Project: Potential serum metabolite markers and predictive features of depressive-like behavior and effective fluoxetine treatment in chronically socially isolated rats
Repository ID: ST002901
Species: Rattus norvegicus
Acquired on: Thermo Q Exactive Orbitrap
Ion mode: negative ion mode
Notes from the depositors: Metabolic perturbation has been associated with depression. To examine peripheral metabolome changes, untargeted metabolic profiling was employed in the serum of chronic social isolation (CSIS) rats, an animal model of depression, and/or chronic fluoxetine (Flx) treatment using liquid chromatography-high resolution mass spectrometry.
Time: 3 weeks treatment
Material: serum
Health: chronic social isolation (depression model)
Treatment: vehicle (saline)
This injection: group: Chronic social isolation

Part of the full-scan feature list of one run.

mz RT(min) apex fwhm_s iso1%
92.929 15.68 2.0e4 112 -
224.042 15.68 8.7e3 102 -
321.872 15.68 7.9e3 23 -
300.963 15.68 7.8e3 13 -
186.126 15.74 2.2e5 16 9
172.110 15.74 2.1e5 16 -
178.921 15.74 9.7e4 79 -
145.099 15.74 5.0e4 10 -
176.844 15.74 1.1e4 56 -
176.926 15.74 8.8e3 30 -
126.882 15.79 6.4e4 79 -
214.898 15.79 5.3e4 36 -
216.894 15.79 3.0e4 40 -
172.831 15.79 1.1e4 13 -
189.859 15.85 3.2e5 13 -
159.880 15.85 1.3e5 13 -
98.957 15.85 1.0e5 16 -
141.869 15.85 8.4e4 13 -
161.877 15.85 7.9e4 13 -
164.948 15.85 6.6e4 16 -
158.848 15.85 6.5e4 13 -
214.881 15.85 5.9e4 13 -
216.910 15.85 5.9e4 13 -
143.866 15.85 5.8e4 13 -
191.856 15.85 5.5e4 13 -
297.120 15.85 4.7e4 13 -
183.849 15.85 4.1e4 16 -
166.834 15.85 3.5e4 13 -
196.885 15.85 3.1e4 16 -
172.869 15.85 3.1e4 73 -
201.125 15.85 3.1e4 13 -
90.020 15.85 2.9e4 287 -
216.877 15.85 2.9e4 10 -
161.844 15.85 2.7e4 13 -
185.846 15.85 2.6e4 23 -
185.866 15.85 2.5e4 13 -
122.895 15.85 2.5e4 16 -
170.834 15.85 2.3e4 16 -
97.960 15.85 2.0e4 13 -
152.896 15.85 1.9e4 20 -
